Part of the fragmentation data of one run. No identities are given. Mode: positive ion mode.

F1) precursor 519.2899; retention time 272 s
(99.081, 9)
(133.093, 11)
(137.094, 10)
(149.044, 9)
(167.068, 10)
(177.047, 12)
(203.011, 12)
(215.057, 19)
(217.122, 18)
(227.091, 10)
(233.069, 17)
(251.132, 12)
(259.116, 10)
(261.111, 100)
(262.116, 35)
(277.055, 13)
(279.115, 13)
(281.173, 13)
(283.186, 11)
(293.120, 9)
(307.141, 14)
(309.207, 12)
(321.165, 10)
(327.102, 13)
(337.105, 25)
(363.186, 10)
(365.131, 10)
(401.171, 9)
(437.263, 11)
(442.115, 10)
(480.491, 10)
(480.919, 10)
(501.252, 11)
(503.287, 11)
(517.267, 31)
(517.305, 29)

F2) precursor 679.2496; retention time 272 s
(82.038, 3)
(121.035, 3)
(150.099, 3)
(168.073, 4)
(175.104, 3)
(189.096, 3)
(219.140, 3)
(247.111, 3)
(256.174, 3)
(272.102, 4)
(279.152, 3)
(321.184, 3)
(335.173, 3)
(337.032, 3)
(337.107, 53)
(337.150, 3)
(338.038, 4)
(338.068, 3)
(338.114, 10)
(349.213, 3)
(351.182, 3)
(352.201, 4)
(355.145, 3)
(363.180, 3)
(363.244, 3)
(365.069, 6)
(365.133, 100)
(366.121, 11)
(366.146, 19)
(368.161, 3)
(368.801, 3)
(375.182, 3)
(422.227, 6)
(440.711, 4)
(594.417, 3)
(677.369, 8)

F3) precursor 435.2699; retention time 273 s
(147.118, 12)
(162.979, 7)
(167.067, 7)
(169.090, 6)
(173.129, 7)
(175.113, 7)
(176.095, 6)
(193.125, 7)
(228.151, 8)
(233.038, 6)
(239.064, 8)
(240.177, 8)
(245.136, 6)
(246.177, 9)
(261.124, 9)
(289.055, 7)
(295.165, 7)
(317.138, 7)
(325.235, 6)
(342.160, 6)
(343.113, 7)
(363.218, 8)
(372.230, 6)
(375.170, 6)
(389.253, 7)
(393.133, 7)
(401.201, 8)
(415.150, 7)
(417.235, 18)
(418.275, 12)
(418.982, 9)
(433.012, 6)
(433.185, 9)
(433.223, 36)
(433.260, 27)
(435.269, 100)

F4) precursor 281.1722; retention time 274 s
(95.087, 33)
(105.038, 29)
(121.066, 18)
(125.058, 27)
(128.113, 18)
(153.089, 13)
(159.012, 12)
(176.162, 15)
(177.171, 16)
(184.175, 17)
(185.097, 14)
(193.158, 15)
(195.046, 15)
(195.075, 19)
(204.125, 15)
(209.191, 17)
(213.059, 39)
(215.017, 21)
(217.071, 20)
(219.104, 13)
(220.186, 17)
(223.134, 30)
(245.236, 20)
(249.075, 21)
(261.097, 27)
(263.113, 44)
(263.141, 20)
(263.167, 36)
(263.240, 15)
(264.140, 19)
(264.199, 14)
(264.224, 20)
(265.188, 17)
(274.993, 15)
(279.233, 18)
(281.173, 100)

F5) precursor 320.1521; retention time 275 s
(97.023, 91)
(127.116, 77)
(151.116, 75)
(155.094, 29)
(183.082, 100)
(192.072, 93)
(195.071, 66)
(195.095, 68)
(197.016, 72)
(197.115, 90)
(211.040, 51)
(234.113, 62)
(257.145, 63)
(262.101, 43)
(263.079, 44)
(269.146, 78)
(273.073, 44)
(279.164, 37)
(283.235, 50)
(285.074, 49)
(285.187, 59)
(298.060, 72)
(303.127, 85)
(303.185, 49)
(304.203, 72)
(314.135, 56)
(315.808, 22)

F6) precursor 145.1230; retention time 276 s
(83.048, 5)
(89.063, 11)
(101.055, 3)
(103.077, 14)
(109.099, 5)
(122.021, 10)
(126.102, 4)
(127.107, 3)
(145.124, 100)

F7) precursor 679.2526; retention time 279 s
(91.051, 3)
(143.087, 3)
(167.112, 4)
(169.037, 4)
(173.127, 3)
(183.102, 4)
(197.111, 3)
(235.144, 3)
(300.189, 4)
(319.184, 3)
(333.193, 3)
(335.229, 4)
(337.108, 61)
(338.119, 11)
(351.173, 3)
(353.205, 4)
(354.080, 3)
(357.145, 3)
(363.225, 3)
(365.052, 3)
(365.135, 100)
(365.190, 4)
(365.232, 4)
(366.143, 23)
(367.121, 4)
(367.197, 3)
(381.190, 5)
(396.235, 4)
(410.207, 4)
(415.138, 3)
(473.209, 3)
(597.315, 3)
(651.556, 4)
(660.315, 3)
(662.395, 3)
(677.406, 10)

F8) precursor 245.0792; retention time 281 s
(95.076, 10)
(121.975, 3)
(124.095, 13)
(125.097, 10)
(143.097, 12)
(145.022, 7)
(163.069, 10)
(173.133, 9)
(190.176, 8)
(195.860, 10)
(209.145, 9)
(209.170, 7)
(213.016, 11)
(217.128, 9)
(227.090, 3)
(227.131, 8)
(245.083, 100)

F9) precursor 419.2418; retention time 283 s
(96.120, 11)
(111.083, 10)
(119.075, 16)
(149.061, 10)
(157.099, 10)
(175.109, 15)
(179.093, 14)
(181.049, 13)
(191.058, 9)
(203.080, 17)
(207.128, 15)
(213.118, 10)
(214.104, 11)
(223.094, 13)
(229.114, 8)
(232.142, 11)
(233.072, 8)
(240.156, 11)
(241.088, 15)
(261.068, 8)
(261.091, 11)
(265.125, 12)
(293.167, 8)
(299.175, 8)
(314.157, 12)
(321.235, 10)
(331.217, 10)
(337.084, 8)
(349.158, 8)
(377.235, 9)
(399.228, 9)
(403.219, 9)
(414.999, 18)
(416.672, 15)
(417.233, 9)
(419.239, 100)

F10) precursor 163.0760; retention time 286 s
(100.871, 8)
(101.026, 9)
(105.033, 44)
(163.079, 100)

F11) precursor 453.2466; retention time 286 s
(107.088, 6)
(124.075, 4)
(137.099, 8)
(143.077, 3)
(143.106, 4)
(178.116, 4)
(207.134, 4)
(228.143, 4)
(233.073, 8)
(241.185, 4)
(249.126, 3)
(261.113, 4)
(263.080, 5)
(273.103, 4)
(279.152, 4)
(291.187, 5)
(295.158, 4)
(309.182, 3)
(310.147, 4)
(316.200, 4)
(321.111, 4)
(350.162, 6)
(351.216, 7)
(357.227, 4)
(389.279, 4)
(405.163, 5)
(413.269, 4)
(424.144, 4)
(433.251, 4)
(435.169, 5)
(436.240, 4)
(450.267, 5)
(451.161, 8)
(451.219, 9)
(451.266, 32)
(453.243, 100)

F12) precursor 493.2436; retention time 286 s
(97.103, 4)
(101.058, 5)
(107.056, 4)
(161.097, 3)
(173.089, 3)
(182.121, 4)
(193.086, 3)
(227.070, 4)
(229.139, 4)
(231.056, 3)
(233.078, 7)
(241.164, 3)
(245.099, 3)
(246.998, 3)
(249.087, 5)
(254.028, 4)
(259.127, 3)
(261.114, 4)
(261.148, 3)
(263.085, 4)
(273.156, 4)
(273.188, 3)
(293.184, 3)
(309.221, 4)
(319.072, 4)
(321.170, 4)
(323.160, 4)
(337.095, 5)
(392.224, 4)
(443.197, 4)
(457.261, 3)
(459.315, 3)
(473.249, 8)
(475.255, 3)
(491.272, 11)
(493.245, 100)

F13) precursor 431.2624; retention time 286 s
(97.098, 33)
(111.120, 34)
(160.996, 43)
(163.143, 28)
(167.133, 40)
(174.078, 30)
(175.054, 28)
(179.082, 29)
(183.093, 38)
(183.148, 30)
(189.101, 40)
(197.016, 28)
(221.155, 26)
(223.134, 56)
(227.121, 100)
(231.105, 26)
(232.856, 30)
(233.053, 40)
(233.093, 28)
(235.102, 30)
(242.156, 29)
(245.144, 54)
(247.166, 38)
(254.232, 28)
(258.140, 37)
(261.119, 30)
(320.132, 29)
(351.179, 28)
(400.294, 31)
(411.244, 32)
(413.248, 88)
(414.259, 46)
(415.271, 27)
(416.143, 29)
(429.142, 53)
(429.196, 32)

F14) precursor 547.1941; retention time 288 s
(117.075, 3)
(125.100, 3)
(199.067, 3)
(217.052, 4)
(225.058, 4)
(227.125, 5)
(233.055, 8)
(233.085, 13)
(241.038, 3)
(245.140, 3)
(261.079, 4)
(261.109, 12)
(262.116, 3)
(262.261, 3)
(270.191, 3)
(277.172, 3)
(293.173, 4)
(307.150, 10)
(309.087, 3)
(309.196, 3)
(312.190, 4)
(321.170, 4)
(335.071, 3)
(335.186, 4)
(337.048, 10)
(337.104, 100)
(338.106, 12)
(339.122, 4)
(341.201, 5)
(359.173, 3)
(411.286, 3)
(415.231, 6)
(449.247, 3)
(529.306, 7)
(545.255, 4)
(545.302, 7)

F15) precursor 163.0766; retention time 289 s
(105.013, 6)
(105.034, 56)
(107.054, 4)
(163.073, 100)

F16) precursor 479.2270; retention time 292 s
(108.090, 4)
(109.100, 6)
(111.078, 5)
(123.040, 5)
(133.109, 6)
(135.117, 6)
(157.085, 6)
(168.077, 4)
(177.130, 4)
(181.088, 5)
(187.047, 5)
(197.051, 4)
(205.046, 5)
(209.155, 5)
(221.189, 4)
(227.126, 4)
(233.029, 7)
(233.075, 100)
(233.117, 7)
(234.089, 7)
(235.056, 4)
(239.104, 5)
(261.088, 10)
(269.139, 29)
(280.134, 4)
(297.130, 4)
(299.176, 6)
(322.160, 5)
(347.182, 4)
(353.229, 5)
(363.205, 5)
(439.225, 5)
(445.279, 5)
(463.269, 4)
(463.300, 6)
(477.253, 14)

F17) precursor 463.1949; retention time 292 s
(119.030, 4)
(122.096, 3)
(123.109, 3)
(173.129, 3)
(191.129, 3)
(199.098, 4)
(219.131, 3)
(224.076, 4)
(225.123, 3)
(233.081, 6)
(237.104, 4)
(243.082, 14)
(244.099, 4)
(253.088, 4)
(269.119, 3)
(273.137, 4)
(295.074, 4)
(295.202, 3)
(297.171, 4)
(317.188, 4)
(341.142, 4)
(341.170, 4)
(345.198, 4)
(347.114, 4)
(351.174, 6)
(373.158, 3)
(385.182, 3)
(393.213, 3)
(442.292, 3)
(444.248, 3)
(449.316, 3)
(461.122, 4)
(461.190, 3)
(461.234, 4)
(461.264, 6)
(463.192, 100)

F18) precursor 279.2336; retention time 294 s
(91.056, 55)
(93.069, 47)
(95.089, 42)
(96.075, 35)
(97.078, 36)
(113.029, 33)
(113.060, 35)
(121.063, 49)
(127.112, 100)
(128.107, 38)
(147.124, 33)
(149.021, 35)
(150.025, 36)
(150.067, 36)
(163.156, 51)
(165.122, 47)
(167.098, 31)
(167.146, 31)
(177.173, 40)
(178.083, 40)
(181.161, 33)
(182.129, 44)
(187.105, 39)
(198.146, 36)
(204.129, 32)
(209.153, 41)
(219.206, 49)
(233.193, 52)
(233.217, 41)
(243.211, 39)
(245.183, 34)
(261.223, 98)
(262.219, 42)
(275.090, 38)
(277.117, 56)
(277.161, 87)

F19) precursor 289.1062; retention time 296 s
(85.104, 84)
(93.065, 57)
(143.071, 49)
(143.095, 42)
(165.125, 44)
(193.191, 21)
(211.162, 40)
(212.973, 37)
(216.220, 53)
(225.038, 36)
(229.030, 19)
(235.205, 100)
(237.161, 49)
(243.033, 53)
(247.089, 14)
(249.043, 23)
(251.210, 25)
(253.127, 17)
(265.883, 62)
(270.124, 37)
(271.215, 31)
(275.120, 56)
(282.159, 51)
(283.046, 49)
(287.111, 20)
(287.250, 34)

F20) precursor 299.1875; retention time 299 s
(89.057, 23)
(97.105, 30)
(99.076, 19)
(107.048, 100)
(109.104, 19)
(119.088, 22)
(125.135, 33)
(126.139, 24)
(151.152, 20)
(163.075, 21)
(165.131, 41)
(167.111, 24)
(171.103, 27)
(185.147, 19)
(189.089, 43)
(189.110, 60)
(207.123, 23)
(208.160, 27)
(217.184, 21)
(219.110, 21)
(227.133, 18)
(234.235, 34)
(238.183, 21)
(239.252, 21)
(245.059, 17)
(261.221, 21)
(263.056, 23)
(263.159, 18)
(265.176, 27)
(272.175, 22)
(279.197, 20)
(279.238, 20)
(280.191, 17)
(280.235, 17)
(282.221, 26)
(297.185, 24)

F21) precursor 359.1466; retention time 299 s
(105.034, 18)
(105.064, 8)
(141.087, 18)
(149.062, 19)
(161.081, 14)
(163.038, 11)
(163.076, 72)
(164.077, 14)
(171.143, 12)
(173.080, 14)
(179.068, 8)
(181.093, 8)
(211.137, 10)
(231.178, 9)
(239.173, 11)
(242.150, 8)
(245.062, 14)
(249.186, 13)
(261.042, 12)
(279.227, 8)
(287.148, 11)
(317.173, 8)
(321.207, 8)
(323.175, 13)
(325.265, 9)
(339.135, 16)
(339.219, 8)
(339.262, 8)
(341.173, 14)
(342.244, 9)
(343.164, 14)
(343.192, 15)
(348.181, 13)
(351.687, 15)
(357.203, 9)
(359.142, 100)

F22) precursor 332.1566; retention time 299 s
(105.037, 15)
(107.089, 14)
(121.086, 17)
(123.117, 19)
(127.110, 12)
(133.095, 17)
(137.099, 18)
(149.060, 100)
(151.085, 11)
(151.112, 20)
(159.061, 18)
(174.932, 18)
(189.106, 14)
(217.148, 12)
(219.057, 14)
(219.124, 14)
(227.063, 13)
(255.088, 12)
(260.209, 16)
(271.161, 13)
(273.117, 13)
(273.161, 17)
(276.208, 16)
(279.236, 33)
(291.157, 13)
(294.233, 18)
(295.193, 38)
(296.230, 16)
(297.257, 17)
(311.212, 14)
(312.190, 12)
(313.200, 13)
(315.185, 25)
(316.160, 17)
(327.025, 13)
(330.189, 13)

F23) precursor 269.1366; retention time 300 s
(95.081, 7)
(125.033, 6)
(127.083, 7)
(135.114, 8)
(143.079, 7)
(150.136, 5)
(151.121, 5)
(154.999, 5)
(168.111, 9)
(170.965, 8)
(171.096, 6)
(175.129, 6)
(180.152, 6)
(187.126, 10)
(209.147, 5)
(215.093, 10)
(224.156, 6)
(233.142, 9)
(233.220, 5)
(245.032, 7)
(246.109, 5)
(251.131, 6)
(251.156, 12)
(251.179, 6)
(252.156, 7)
(252.205, 5)
(253.170, 4)
(267.111, 6)
(267.160, 13)
(269.136, 100)

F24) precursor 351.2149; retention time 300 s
(101.058, 7)
(105.070, 5)
(151.101, 8)
(169.125, 6)
(185.123, 6)
(187.144, 5)
(189.128, 4)
(201.057, 5)
(212.146, 4)
(219.108, 5)
(221.161, 5)
(223.069, 5)
(223.102, 5)
(225.106, 5)
(228.179, 4)
(243.131, 4)
(263.070, 5)
(265.113, 4)
(275.164, 7)
(291.161, 4)
(292.206, 4)
(304.237, 4)
(305.203, 4)
(307.191, 5)
(310.998, 6)
(315.121, 5)
(318.216, 4)
(323.088, 6)
(331.256, 4)
(333.179, 6)
(333.219, 5)
(335.187, 5)
(348.204, 6)
(349.135, 4)
(349.183, 12)
(351.212, 100)

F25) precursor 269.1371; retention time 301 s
(127.119, 2)
(128.121, 8)
(141.103, 7)
(151.115, 4)
(153.070, 5)
(157.023, 7)
(165.168, 5)
(171.123, 6)
(180.102, 7)
(187.146, 6)
(197.019, 6)
(205.188, 10)
(211.020, 7)
(213.026, 7)
(213.146, 9)
(223.159, 8)
(230.216, 7)
(246.101, 6)
(250.145, 13)
(253.189, 6)
(253.217, 7)
(267.155, 15)
(269.135, 100)

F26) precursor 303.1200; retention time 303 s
(97.078, 6)
(121.100, 6)
(137.059, 3)
(153.875, 2)
(167.101, 10)
(187.080, 6)
(205.076, 7)
(217.159, 6)
(225.213, 2)
(227.201, 3)
(249.210, 3)
(281.018, 6)
(284.030, 5)
(284.139, 6)
(285.145, 7)
(285.226, 7)
(303.124, 100)

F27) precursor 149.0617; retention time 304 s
(105.030, 21)
(106.891, 1)
(149.061, 100)

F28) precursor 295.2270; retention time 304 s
(93.070, 49)
(95.075, 24)
(95.091, 47)
(109.031, 24)
(110.091, 20)
(123.100, 23)
(126.096, 32)
(133.102, 25)
(135.124, 29)
(139.106, 19)
(149.009, 38)
(151.116, 22)
(163.077, 24)
(163.122, 25)
(165.088, 25)
(165.125, 32)
(167.105, 21)
(182.152, 28)
(193.129, 21)
(197.106, 21)
(209.064, 28)
(231.208, 26)
(236.013, 31)
(249.069, 21)
(249.182, 29)
(249.236, 20)
(251.155, 29)
(259.157, 44)
(277.149, 22)
(277.215, 100)
(278.226, 35)
(279.152, 21)
(279.231, 48)
(291.117, 31)
(293.176, 57)
(295.231, 52)

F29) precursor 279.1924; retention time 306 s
(79.058, 8)
(105.033, 12)
(107.094, 8)
(115.074, 11)
(117.069, 13)
(121.098, 12)
(149.066, 11)
(159.122, 8)
(163.075, 10)
(179.116, 7)
(181.106, 5)
(181.125, 8)
(184.124, 10)
(187.141, 6)
(189.049, 6)
(189.129, 9)
(193.128, 6)
(233.142, 10)
(243.164, 8)
(247.081, 4)
(261.213, 9)
(262.203, 5)
(263.201, 5)
(271.974, 11)
(277.162, 6)
(279.193, 100)

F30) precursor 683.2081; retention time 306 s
(171.109, 4)
(199.045, 3)
(212.069, 4)
(217.043, 15)
(219.081, 4)
(229.193, 4)
(259.163, 4)
(309.214, 4)
(335.220, 26)
(336.223, 4)
(337.045, 7)
(337.108, 100)
(337.236, 9)
(338.109, 19)
(351.197, 3)
(365.140, 12)
(366.098, 3)
(366.138, 19)
(367.144, 7)
(367.213, 4)
(368.213, 4)
(369.033, 4)
(369.094, 44)
(370.090, 7)
(371.118, 4)
(437.216, 3)
(455.182, 4)
(492.144, 3)
(493.245, 5)
(557.190, 4)
(622.308, 3)
(680.311, 6)
(680.451, 5)
(681.336, 12)
(681.377, 6)
(681.442, 6)

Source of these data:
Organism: Homo sapiens
MS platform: maXis
Method: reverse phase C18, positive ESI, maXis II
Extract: 80% methanol
Material: skin swab
Treatment: decomposition of donor body outdoors
Clinical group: deceased
Study: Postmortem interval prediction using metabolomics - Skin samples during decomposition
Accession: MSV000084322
